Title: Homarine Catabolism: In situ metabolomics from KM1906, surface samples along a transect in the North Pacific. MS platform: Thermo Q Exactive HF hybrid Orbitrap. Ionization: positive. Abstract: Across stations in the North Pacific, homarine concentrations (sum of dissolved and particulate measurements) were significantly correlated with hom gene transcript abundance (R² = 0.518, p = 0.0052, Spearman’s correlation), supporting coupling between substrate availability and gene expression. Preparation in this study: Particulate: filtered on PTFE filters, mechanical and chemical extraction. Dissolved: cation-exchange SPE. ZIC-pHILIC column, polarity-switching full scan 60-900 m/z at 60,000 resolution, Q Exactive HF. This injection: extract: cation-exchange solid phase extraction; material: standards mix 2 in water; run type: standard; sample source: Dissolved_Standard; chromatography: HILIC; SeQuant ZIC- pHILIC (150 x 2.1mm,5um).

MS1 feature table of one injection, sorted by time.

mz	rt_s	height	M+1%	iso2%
147.003	371	1.0e5	-	-
288.253	371	3.6e4	-	-
101.108	371	3.0e4	-	-
188.948	371	2.8e4	-	-
117.103	371	2.6e4	-	-
200.238	371	2.6e4	-	-
218.212	372	2.9e4	-	-
109.076	372	2.5e4	-	-
312.230	373	3.2e4	-	-
251.991	373	3.1e4	-	-
184.108	373	2.8e4	-	-
166.050	373	2.7e4	-	-
121.102	373	2.5e4	-	-
89.072	374	5.3e4	-	-
439.354	374	3.4e4	-	-
115.076	374	3.2e4	-	-
60.058	374	2.8e4	-	-
140.986	374	2.7e4	-	-
211.108	374	2.6e4	-	-
344.316	375	4.0e4	-	-
261.110	375	3.1e4	-	-
141.091	375	2.8e4	-	-
240.143	376	9.3e4	-	-
229.200	376	5.7e4	-	-
208.935	376	3.8e4	-	-
97.065	376	3.5e4	-	-
185.154	376	3.3e4	-	-
454.373	376	3.2e4	-	-
143.154	376	2.8e4	-	-
334.311	376	2.8e4	-	-
211.097	376	2.5e4	-	-
210.135	377	1.5e5	-	-
343.154	377	7.2e4	-	-
271.017	377	4.6e4	-	-
158.118	377	3.0e4	-	-
197.154	377	3.0e4	-	-
258.279	377	2.9e4	-	-
136.112	377	2.8e4	-	-
86.097	377	2.7e4	-	-
355.369	377	2.5e4	-	-
